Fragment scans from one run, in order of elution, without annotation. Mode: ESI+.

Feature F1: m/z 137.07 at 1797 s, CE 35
Peak;质荷比;相对强度
1;81.06;33
2;89.97;1000
3;95.04;53
4;109.15;32
5;118.92;45
6;120.06;66

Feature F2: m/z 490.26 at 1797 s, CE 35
Peak;质荷比;相对强度
1;145.09;319
2;171.03;142
3;237.39;1000
4;238.31;145
5;239.18;99
6;257.15;107
7;290.14;92
8;383.07;609
9;385.21;255
10;400.71;293
11;411.05;163
12;429.23;160
13;446.38;205
14;447.40;259
15;448.39;180
16;456.34;100
17;469.53;96
18;473.39;173
19;474.35;751
20;475.39;532
21;476.42;202
22;482.78;98

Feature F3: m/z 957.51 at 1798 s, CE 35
Peak;质荷比;相对强度
1;306.17;249
2;456.43;262
3;617.09;314
4;623.63;324
5;632.17;333
6;730.16;216
7;764.13;254
8;779.25;348
9;782.86;195
10;802.21;250
11;804.51;405
12;817.67;281
13;859.52;375
14;860.18;284
15;883.60;741
16;912.69;260
17;913.61;536
18;921.32;431
19;925.29;972
20;939.44;1000
21;940.44;488
22;941.59;262

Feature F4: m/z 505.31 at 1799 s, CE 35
Peak;质荷比;相对强度
1;249.11;65
2;430.50;101
3;431.12;590
4;432.08;819
5;450.32;38
6;486.16;124
7;486.96;1000
8;487.90;812

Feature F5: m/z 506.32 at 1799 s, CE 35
Peak;质荷比;相对强度
1;432.07;130
2;433.07;555
3;450.40;147
4;461.35;60
5;462.29;33
6;488.70;1000

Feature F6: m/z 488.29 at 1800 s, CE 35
Peak;质荷比;相对强度
1;237.25;125
2;310.09;107
3;342.16;171
4;343.43;80
5;346.43;119
6;381.54;71
7;412.65;72
8;414.00;155
9;424.76;138
10;431.25;90
11;432.04;1000
12;440.93;73
13;443.37;155
14;444.43;89
15;446.88;70
16;456.32;140
17;469.30;286
18;470.26;447
19;471.11;83
20;472.23;198
21;472.87;64
22;478.97;88

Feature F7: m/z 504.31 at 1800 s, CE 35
Peak;质荷比;相对强度
1;430.97;1000
2;448.28;39
3;459.39;32
4;486.38;312
5;487.00;762

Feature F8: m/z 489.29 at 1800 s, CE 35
Peak;质荷比;相对强度
1;227.40;79
2;235.08;120
3;237.39;224
4;238.76;88
5;311.15;81
6;342.46;170
7;343.18;245
8;361.12;92
9;391.12;76
10;415.02;171
11;426.24;107
12;432.32;132
13;433.07;1000
14;436.08;131
15;444.40;157
16;453.47;125
17;454.16;152
18;457.53;81
19;470.66;190
20;471.37;659
21;473.07;610
22;480.25;78

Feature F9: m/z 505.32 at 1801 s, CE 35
Peak;质荷比;相对强度
1;430.40;103
2;431.07;605
3;432.01;877
4;450.41;47
5;486.36;187
6;487.04;1000
7;487.95;786

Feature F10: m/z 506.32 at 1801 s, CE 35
Peak;质荷比;相对强度
1;432.23;236
2;433.08;705
3;449.42;74
4;450.32;221
5;460.36;34
6;461.35;111
7;462.44;57
8;470.89;43
9;481.07;39
10;487.99;419
11;488.95;1000

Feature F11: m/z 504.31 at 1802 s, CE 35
Peak;质荷比;相对强度
1;430.50;172
2;431.12;772
3;448.37;30
4;459.36;34
5;485.68;68
6;486.92;1000

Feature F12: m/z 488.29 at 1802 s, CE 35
Peak;质荷比;相对强度
1;237.34;116
2;295.38;71
3;310.30;168
4;341.60;84
5;342.22;220
6;343.39;107
7;345.41;86
8;360.07;194
9;406.84;94
10;425.14;230
11;431.31;380
12;432.11;1000
13;441.43;85
14;443.32;288
15;444.37;77
16;452.41;188
17;453.09;75
18;469.46;117
19;470.24;559
20;471.10;87
21;472.24;75
22;478.48;83

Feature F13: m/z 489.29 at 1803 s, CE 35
Peak;质荷比;相对强度
1;195.45;73
2;237.39;186
3;311.35;131
4;342.90;198
5;344.38;75
6;366.27;73
7;398.40;165
8;415.11;151
9;424.98;103
10;432.29;214
11;433.12;1000
12;443.12;197
13;444.31;208
14;445.42;133
15;453.35;208
16;456.42;106
17;460.04;104
18;461.22;115
19;470.34;128
20;471.19;956
21;472.08;151
22;473.36;160

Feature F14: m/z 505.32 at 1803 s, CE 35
Peak;质荷比;相对强度
1;430.42;120
2;431.06;614
3;432.06;800
4;450.34;52
5;486.32;207
6;487.02;1000
7;487.95;764

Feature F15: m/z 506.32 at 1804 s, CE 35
Peak;质荷比;相对强度
1;431.98;217
2;433.00;746
3;449.32;78
4;450.31;248
5;460.33;42
6;461.38;118
7;462.47;48
8;481.21;90
9;487.23;109
10;488.04;546
11;489.02;1000

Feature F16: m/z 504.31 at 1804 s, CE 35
Peak;质荷比;相对强度
1;430.98;1000
2;448.42;33
3;485.52;40
4;486.24;212
5;486.95;830

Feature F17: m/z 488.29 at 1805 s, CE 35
Peak;质荷比;相对强度
1;247.14;52
2;255.70;62
3;310.11;72
4;342.19;150
5;345.15;40
6;359.97;111
7;360.62;45
8;407.19;79
9;413.98;135
10;422.69;42
11;424.23;63
12;424.98;152
13;432.02;1000
14;438.53;51
15;441.63;64
16;442.91;193
17;452.19;91
18;452.97;98
19;456.23;83
20;465.49;60
21;469.46;162
22;470.27;326

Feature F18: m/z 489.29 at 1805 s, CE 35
Peak;质荷比;相对强度
1;197.23;114
2;237.32;228
3;310.96;181
4;343.06;268
5;361.15;198
6;364.04;95
7;377.31;91
8;408.33;117
9;414.95;217
10;425.36;163
11;432.50;341
12;433.23;904
13;435.92;114
14;443.56;230
15;444.36;459
16;445.29;154
17;452.84;131
18;453.58;496
19;461.01;114
20;470.68;577
21;471.39;1000
22;472.63;236

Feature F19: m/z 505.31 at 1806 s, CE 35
Peak;质荷比;相对强度
1;430.99;722
2;432.11;928
3;450.33;45
4;469.24;31
5;486.42;352
6;487.04;936
7;487.91;1000

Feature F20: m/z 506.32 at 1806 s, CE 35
Peak;质荷比;相对强度
1;233.25;30
2;288.13;36
3;404.14;35
4;405.34;41
5;432.51;383
6;433.24;832
7;448.25;45
8;450.38;224
9;460.19;45
10;461.33;178
11;462.43;62
12;469.64;50
13;470.92;68
14;481.29;39
15;488.37;926
16;489.12;1000

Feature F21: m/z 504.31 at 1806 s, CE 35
Peak;质荷比;相对强度
1;412.86;41
2;423.05;48
3;430.96;1000
4;448.44;31
5;451.17;31
6;459.37;123
7;468.46;39
8;469.27;62
9;486.36;610
10;487.06;835

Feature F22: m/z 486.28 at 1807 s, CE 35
Peak;质荷比;相对强度
1;224.17;100
2;238.70;90
3;253.00;138
4;339.08;101
5;342.09;233
6;363.23;102
7;381.19;124
8;393.11;186
9;398.40;164
10;405.50;173
11;407.26;211
12;413.34;114
13;423.99;84
14;425.29;331
15;432.00;836
16;435.24;149
17;442.83;177
18;443.51;150
19;452.68;248
20;469.55;247
21;470.42;1000
22;479.41;194

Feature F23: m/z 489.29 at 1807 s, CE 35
Peak;质荷比;相对强度
1;238.26;138
2;341.37;115
3;343.11;193
4;397.73;245
5;399.83;203
6;415.18;181
7;426.32;232
8;429.46;121
9;433.14;750
10;435.31;204
11;436.23;200
12;443.37;134
13;444.41;496
14;445.45;285
15;448.54;225
16;453.53;803
17;454.31;227
18;457.35;139
19;470.77;312
20;471.39;1000
21;472.24;175
22;473.19;155

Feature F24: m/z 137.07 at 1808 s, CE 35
Peak;质荷比;相对强度
1;81.07;40
2;88.98;311
3;89.98;1000
4;91.03;81
5;94.97;56
6;119.00;105
7;120.01;93

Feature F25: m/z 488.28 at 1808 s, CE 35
Peak;质荷比;相对强度
1;217.28;105
2;237.39;161
3;313.58;88
4;334.19;93
5;400.03;156
6;408.75;90
7;412.34;115
8;416.14;96
9;425.06;179
10;426.88;336
11;435.25;103
12;437.16;91
13;444.23;236
14;445.22;559
15;446.39;240
16;454.52;181
17;455.20;147
18;471.29;221
19;472.36;1000
20;473.16;353
21;480.63;232
22;481.43;203

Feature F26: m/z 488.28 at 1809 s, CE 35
Peak;质荷比;相对强度
1;233.00;103
2;237.45;250
3;239.14;85
4;320.12;89
5;359.18;91
6;360.95;86
7;384.29;90
8;403.66;125
9;410.25;111
10;426.93;119
11;428.24;315
12;432.33;89
13;445.39;133
14;446.41;627
15;447.39;157
16;458.96;155
17;464.61;134
18;467.52;225
19;469.05;106
20;472.59;335
21;473.41;1000
22;482.31;100

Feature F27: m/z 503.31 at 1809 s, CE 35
Peak;质荷比;相对强度
1;200.31;32
2;287.19;32
3;365.68;37
4;401.02;34
5;416.22;41
6;417.53;35
7;431.46;170
8;432.15;453
9;442.43;65
10;460.39;43
11;469.71;96
12;472.96;64
13;481.36;37
14;482.40;49
15;484.36;94
16;486.57;91
17;487.27;325
18;487.96;1000
19;489.25;41
20;495.40;48

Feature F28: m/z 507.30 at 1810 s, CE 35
Peak;质荷比;相对强度
1;251.21;111
2;289.11;122
3;361.21;65
4;400.28;80
5;409.29;113
6;422.43;75
7;431.35;69
8;434.01;563
9;444.32;69
10;451.17;254
11;452.09;73
12;453.69;106
13;461.17;166
14;462.43;519
15;463.37;212
16;471.20;70
17;472.06;66
18;475.46;142
19;485.65;102
20;489.19;1000
21;489.80;867
22;490.41;410

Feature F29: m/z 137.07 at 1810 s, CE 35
Peak;质荷比;相对强度
1;81.07;47
2;88.96;297
3;90.01;1000
4;91.05;73
5;95.10;61
6;118.17;31
7;119.03;94
8;120.02;88

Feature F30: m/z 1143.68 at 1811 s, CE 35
Peak;质荷比;相对强度
1;471.40;281
2;488.56;246
3;610.36;370
4;794.39;234
5;815.36;665
6;824.31;357
7;836.28;344
8;862.49;531
9;960.10;1000
10;975.23;225
11;994.38;638
12;999.26;133
13;1007.77;673
14;1014.11;464
15;1040.87;171
16;1055.38;514
17;1065.55;860
18;1083.44;170
19;1084.56;583
20;1097.76;403
21;1113.56;595

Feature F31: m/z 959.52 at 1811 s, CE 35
Peak;质荷比;相对强度
1;370.02;136
2;426.71;157
3;444.52;221
4;455.86;172
5;463.39;136
6;575.39;150
7;615.73;160
8;658.70;202
9;663.03;186
10;678.41;138
11;710.31;131
12;756.27;132
13;773.79;186
14;784.36;137
15;790.29;155
16;809.62;134
17;813.23;1000
18;873.71;136
19;913.39;509
20;914.38;461
21;927.36;208
22;940.93;482

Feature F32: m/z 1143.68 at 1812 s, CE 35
Peak;质荷比;相对强度
1;433.23;260
2;477.46;117
3;575.09;100
4;588.31;114
5;636.91;214
6;722.82;513
7;797.58;170
8;810.67;234
9;863.18;309
10;900.29;100
11;956.24;328
12;976.81;497
13;994.01;266
14;1025.23;528
15;1027.03;327
16;1043.96;298
17;1059.59;789
18;1082.84;340
19;1098.41;224
20;1099.38;363
21;1100.34;394
22;1126.51;1000

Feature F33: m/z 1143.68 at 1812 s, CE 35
Peak;质荷比;相对强度
1;424.33;402
2;513.48;239
3;556.51;234
4;583.48;266
5;591.67;214
6;733.07;457
7;912.49;283
8;934.30;177
9;994.72;790
10;1006.57;303
11;1007.31;540
12;1042.24;275
13;1050.71;252
14;1051.50;343
15;1055.32;218
16;1082.26;527
17;1098.52;566
18;1110.41;1000
19;1112.89;425
20;1115.04;170
21;1125.10;966
22;1125.76;761

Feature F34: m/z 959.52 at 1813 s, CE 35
Peak;质荷比;相对强度
1;287.66;196
2;295.60;193
3;448.71;386
4;526.59;217
5;616.24;268
6;622.67;198
7;652.39;724
8;658.55;324
9;752.80;213
10;766.17;228
11;780.37;316
12;784.43;234
13;793.82;195
14;796.57;228
15;813.93;1000
16;829.65;270
17;862.50;224
18;914.53;233
19;915.39;917
20;927.60;242
21;941.63;203
22;943.00;439

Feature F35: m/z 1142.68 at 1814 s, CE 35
Peak;质荷比;相对强度
1;424.53;273
2;479.15;419
3;527.06;482
4;584.90;307
5;596.75;447
6;610.56;580
7;620.53;474
8;719.48;267
9;722.18;275
10;763.54;308
11;811.62;266
12;866.76;377
13;962.50;918
14;992.43;307
15;993.55;351
16;1000.72;345
17;1031.20;779
18;1059.44;607
19;1079.09;524
20;1082.70;555
21;1098.46;828
22;1114.82;1000

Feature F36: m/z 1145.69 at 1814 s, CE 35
Peak;质荷比;相对强度
1;321.28;222
2;464.29;181
3;714.37;178
4;722.60;147
5;791.51;127
6;793.29;181
7;944.99;279
8;963.04;540
9;973.71;328
10;978.61;116
11;995.04;585
12;1016.21;154
13;1040.38;435
14;1043.51;604
15;1057.48;195
16;1059.99;197
17;1060.63;215
18;1082.49;376
19;1085.07;584
20;1100.09;111
21;1109.64;266
22;1127.79;1000

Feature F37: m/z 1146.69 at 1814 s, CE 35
Peak;质荷比;相对强度
1;413.13;248
2;478.44;346
3;537.48;248
4;572.10;443
5;582.04;235
6;644.36;269
7;796.15;1000
8;802.57;399
9;824.57;220
10;919.26;290
11;978.62;280
12;979.81;202
13;992.91;649
14;1010.53;703
15;1042.38;222
16;1044.06;392
17;1054.44;251
18;1082.92;972
19;1100.66;301
20;1102.22;486
21;1110.40;243
22;1113.35;943

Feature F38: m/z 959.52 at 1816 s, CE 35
Peak;质荷比;相对强度
1;440.53;504
2;457.39;781
3;458.20;541
4;575.26;212
5;615.22;414
6;616.24;784
7;633.48;490
8;634.25;484
9;646.50;295
10;664.17;401
11;665.07;311
12;690.27;185
13;726.27;373
14;810.83;263
15;811.72;224
16;813.16;279
17;814.05;1000
18;883.36;184
19;899.58;201
20;915.78;443
21;941.67;577
22;942.41;369

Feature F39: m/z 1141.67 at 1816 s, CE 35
Peak;质荷比;相对强度
1;388.06;369
2;453.75;736
3;521.41;327
4;589.82;543
5;654.33;244
6;676.74;284
7;711.05;495
8;738.88;280
9;817.46;411
10;835.17;315
11;874.16;339
12;912.64;482
13;916.84;396
14;981.45;465
15;993.32;413
16;1043.62;496
17;1081.23;450
18;1082.78;322
19;1086.53;408
20;1097.57;254
21;1099.65;367
22;1125.34;1000

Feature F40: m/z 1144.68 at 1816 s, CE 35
Peak;质荷比;相对强度
1;512.87;407
2;514.05;1000
3;518.32;435
4;614.91;315
5;625.59;244
6;657.79;279
7;761.06;785
8;771.68;232
9;892.19;691
10;903.15;747
11;994.33;620
12;997.43;834
13;1000.47;484
14;1021.30;535
15;1030.33;234
16;1037.28;593
17;1059.93;957
18;1081.05;362
19;1082.57;710
20;1094.47;581
21;1110.05;618
22;1112.20;335

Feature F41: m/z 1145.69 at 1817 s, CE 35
Peak;质荷比;相对强度
1;505.05;320
2;522.42;350
3;604.51;250
4;707.76;241
5;803.34;376
6;834.19;230
7;891.98;241
8;961.67;338
9;963.31;245
10;977.62;233
11;980.72;388
12;993.53;383
13;1013.33;224
14;1072.16;434
15;1084.06;1000
16;1099.70;269
17;1100.68;634
18;1108.06;307
19;1109.69;208
20;1112.17;214
21;1114.76;316
22;1115.90;227

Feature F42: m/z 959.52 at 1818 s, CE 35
Peak;质荷比;相对强度
1;281.21;261
2;393.59;254
3;422.50;391
4;439.63;344
5;457.21;409
6;458.33;402
7;598.32;286
8;615.16;587
9;616.23;602
10;621.41;606
11;622.41;459
12;633.39;871
13;633.99;579
14;635.07;301
15;738.25;239
16;812.84;919
17;813.90;699
18;871.46;493
19;901.46;457
20;927.07;371
21;938.44;689
22;942.48;1000

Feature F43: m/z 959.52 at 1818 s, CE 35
Peak;质荷比;相对强度
1;284.99;245
2;440.39;406
3;458.26;313
4;540.48;294
5;615.43;397
6;617.50;584
7;622.53;459
8;645.57;267
9;655.72;303
10;733.21;412
11;758.16;284
12;798.97;303
13;815.38;392
14;854.61;502
15;884.49;234
16;899.38;434
17;903.57;337
18;915.34;356
19;916.37;298
20;940.28;790
21;942.62;663
22;943.82;1000

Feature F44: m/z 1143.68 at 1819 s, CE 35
Peak;质荷比;相对强度
1;677.78;356
2;722.33;522
3;791.47;525
4;834.21;427
5;857.30;330
6;879.36;648
7;888.29;251
8;936.86;481
9;963.73;782
10;977.77;430
11;983.43;293
12;994.85;417
13;995.54;646
14;998.70;527
15;1039.88;715
16;1049.12;270
17;1083.14;1000
18;1085.34;585
19;1089.63;251
20;1091.21;290
21;1110.06;709
22;1126.56;362

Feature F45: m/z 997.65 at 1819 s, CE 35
Peak;质荷比;相对强度
1;520.69;347
2;524.40;333
3;525.23;582
4;575.27;781
5;587.44;337
6;631.89;381
7;646.49;723
8;690.63;1000
9;691.57;860
10;753.23;546
11;771.37;374
12;831.93;328
13;846.52;503
14;847.49;826
15;853.50;339
16;874.59;337
17;923.47;481
18;934.41;557
19;952.08;317
20;954.46;355
21;955.51;587
22;963.41;392

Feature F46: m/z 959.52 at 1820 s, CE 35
Peak;质荷比;相对强度
1;422.15;118
2;456.60;377
3;457.55;239
4;476.14;124
5;597.17;181
6;615.42;234
7;616.31;288
8;620.99;199
9;632.87;329
10;634.15;376
11;655.56;378
12;660.50;103
13;798.19;182
14;813.18;1000
15;814.25;820
16;871.04;132
17;879.56;126
18;913.80;108
19;915.58;108
20;923.47;116
21;941.54;423
22;942.75;218

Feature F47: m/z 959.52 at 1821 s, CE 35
Peak;质荷比;相对强度
1;576.10;92
2;597.47;97
3;633.05;175
4;651.99;82
5;655.48;1000
6;656.55;119
7;697.84;113
8;799.29;198
9;814.87;239
10;817.59;208
11;830.09;167
12;859.80;115
13;898.38;160
14;899.61;531
15;900.56;223
16;901.68;264
17;903.46;290
18;914.85;155
19;917.63;131
20;925.63;170
21;943.60;311
22;952.74;163

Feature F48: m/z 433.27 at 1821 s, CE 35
Peak;质荷比;相对强度
1;144.09;423
2;145.20;1000
3;146.15;541
4;147.21;182
5;237.02;204
6;238.07;267
7;239.06;160
8;254.07;168
9;255.09;469
10;256.02;374
11;257.10;233
12;289.16;188
13;290.18;737
14;291.13;716
15;292.28;432
16;354.33;231
17;371.14;148
18;372.32;333
19;389.13;226
20;390.27;282
21;391.18;115
22;417.26;154

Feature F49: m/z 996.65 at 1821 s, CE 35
Peak;质荷比;相对强度
1;377.14;141
2;451.34;142
3;481.88;152
4;523.27;358
5;529.89;147
6;568.87;168
7;585.53;140
8;586.52;325
9;601.49;198
10;626.65;181
11;630.50;193
12;689.47;271
13;690.45;1000
14;831.28;150
15;849.45;395
16;852.68;220
17;933.36;192
18;935.07;116
19;953.82;147
20;963.28;188
21;979.70;167
22;980.55;232

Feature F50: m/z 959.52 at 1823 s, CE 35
Peak;质荷比;相对强度
1;403.00;152
2;458.62;198
3;551.58;233
4;579.12;145
5;616.49;448
6;634.05;247
7;639.41;194
8;655.62;719
9;710.04;139
10;813.80;397
11;828.02;221
12;859.32;214
13;872.27;196
14;899.61;1000
15;903.62;467
16;906.11;180
17;914.21;221
18;915.81;206
19;923.74;136
20;941.53;487
21;942.33;574
22;943.81;329

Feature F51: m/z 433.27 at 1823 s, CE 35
Peak;质荷比;相对强度
1;144.16;547
2;145.17;920
3;146.07;845
4;147.19;176
5;237.06;232
6;237.98;350
7;238.97;179
8;254.18;304
9;255.06;616
10;255.98;556
11;257.08;388
12;289.08;242
13;290.12;887
14;291.14;1000
15;292.12;484
16;353.19;240
17;354.28;245
18;371.23;194
19;372.26;192
20;389.12;247
21;390.26;284
22;417.15;232

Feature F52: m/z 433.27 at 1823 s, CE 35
Peak;质荷比;相对强度
1;143.18;122
2;144.13;500
3;145.16;587
4;146.23;312
5;236.29;118
6;237.14;197
7;238.11;101
8;254.11;204
9;255.05;354
10;256.11;238
11;257.12;112
12;289.08;301
13;290.09;695
14;291.15;417
15;292.17;156
16;335.35;91
17;353.19;792
18;371.07;1000
19;388.66;122
20;389.38;302
21;415.60;100
22;416.34;202

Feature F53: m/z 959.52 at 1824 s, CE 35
Peak;质荷比;相对强度
1;527.23;55
2;616.44;62
3;632.40;57
4;637.85;63
5;649.41;68
6;655.48;1000
7;656.47;251
8;726.58;66
9;753.43;81
10;787.27;61
11;815.42;179
12;817.54;69
13;830.32;240
14;859.55;106
15;899.37;601
16;900.62;118
17;901.65;126
18;903.71;52
19;916.63;80
20;942.33;78
21;943.38;163
22;944.37;67

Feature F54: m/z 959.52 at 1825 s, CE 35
Peak;质荷比;相对强度
1;421.35;87
2;439.33;210
3;457.26;367
4;475.02;31
5;579.33;34
6;597.39;92
7;615.25;546
8;621.09;143
9;632.27;36
10;633.04;373
11;651.18;61
12;778.77;44
13;797.15;87
14;813.10;1000

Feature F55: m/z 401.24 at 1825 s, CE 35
Peak;质荷比;相对强度
1;131.05;82
2;132.07;87
3;133.01;36
4;220.09;32
5;237.04;294
6;238.12;739
7;255.09;131
8;256.05;222
9;273.13;42
10;338.19;36
11;339.24;73
12;349.17;344
13;350.06;798
14;357.09;49
15;358.29;91
16;366.29;39
17;367.16;757
18;368.03;1000

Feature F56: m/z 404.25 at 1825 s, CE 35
Peak;质荷比;相对强度
1;131.03;34
2;132.06;132
3;133.00;67
4;238.01;512
5;239.11;663
6;255.03;39
7;256.04;159
8;257.11;215
9;273.18;38
10;323.28;35
11;338.53;88
12;339.23;48
13;340.46;61
14;341.25;345
15;350.12;497
16;351.15;742
17;358.35;72
18;359.26;166
19;360.43;51
20;367.32;180
21;368.05;888
22;369.01;1000

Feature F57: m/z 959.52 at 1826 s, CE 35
Peak;质荷比;相对强度
1;377.38;97
2;512.44;92
3;589.80;108
4;615.21;95
5;633.50;286
6;637.73;129
7;645.46;548
8;646.34;140
9;655.50;726
10;663.23;153
11;710.04;139
12;798.49;125
13;829.15;463
14;859.32;139
15;899.58;1000
16;902.12;164
17;903.59;283
18;915.38;356
19;925.38;92
20;931.67;120
21;941.65;159
22;943.26;407

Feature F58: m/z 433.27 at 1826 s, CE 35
Peak;质荷比;相对强度
1;144.14;425
2;145.16;950
3;146.11;671
4;147.19;187
5;236.27;159
6;237.11;177
7;238.11;445
8;239.20;157
9;255.07;397
10;256.09;522
11;257.02;226
12;289.12;172
13;290.09;809
14;291.20;1000
15;292.15;358
16;353.27;162
17;354.35;476
18;372.20;651
19;389.20;472
20;390.24;464
21;404.03;162
22;417.14;433

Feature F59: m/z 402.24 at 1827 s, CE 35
Peak;质荷比;相对强度
1;132.08;71
2;133.11;63
3;237.15;87
4;238.15;372
5;239.13;282
6;240.10;59
7;256.15;158
8;257.09;117
9;339.39;60
10;340.81;207
11;341.42;291
12;349.66;193
13;350.35;378
14;351.15;336
15;352.07;83
16;358.58;100
17;359.28;129
18;360.32;68
19;366.94;152
20;368.02;1000
21;369.02;686
22;370.10;119

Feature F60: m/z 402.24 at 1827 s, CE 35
Peak;质荷比;相对强度
1;131.10;66
2;132.09;71
3;237.21;137
4;238.11;501
5;255.31;98
6;256.17;186
7;339.25;65
8;349.24;200
9;350.23;558
10;357.13;52
11;358.22;75
12;366.92;257
13;367.91;1000
14;384.30;31
15;385.24;48

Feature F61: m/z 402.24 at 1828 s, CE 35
Peak;质荷比;相对强度
1;130.15;44
2;131.03;50
3;132.01;55
4;236.35;183
5;237.08;667
6;254.42;112
7;255.06;246
8;272.09;35
9;321.33;50
10;338.40;54
11;339.26;217
12;348.32;168
13;349.10;739
14;356.34;55
15;357.17;186
16;365.62;130
17;366.43;393
18;367.03;1000
19;383.54;32
20;384.29;51
21;385.15;34

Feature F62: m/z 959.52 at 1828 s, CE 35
Peak;质荷比;相对强度
1;442.31;176
2;457.25;176
3;501.29;129
4;544.96;141
5;561.24;202
6;575.11;146
7;589.07;146
8;614.96;148
9;645.34;1000
10;646.32;415
11;663.47;290
12;664.35;314
13;665.16;299
14;672.24;130
15;813.21;269
16;828.00;464
17;858.14;132
18;871.43;197
19;916.04;199
20;920.98;205
21;927.50;139
22;941.19;731

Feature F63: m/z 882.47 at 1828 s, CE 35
Peak;质荷比;相对强度
1;275.33;50
2;279.21;71
3;319.22;45
4;323.10;70
5;337.28;36
6;455.27;83
7;469.19;65
8;486.62;44
9;487.27;253
10;488.15;37
11;501.26;910
12;502.32;107
13;515.16;971
14;516.26;153
15;571.16;1000
16;572.27;122
17;589.16;36
18;679.25;38
19;796.30;73
20;837.29;36
21;838.42;184
22;839.46;46

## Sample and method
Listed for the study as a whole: Medicago truncatula, blank sample
Mass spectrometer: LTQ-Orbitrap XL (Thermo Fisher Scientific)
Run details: treatment: 13C-labeled; cultivar: Jemalong A17; tissue: shoot
Study: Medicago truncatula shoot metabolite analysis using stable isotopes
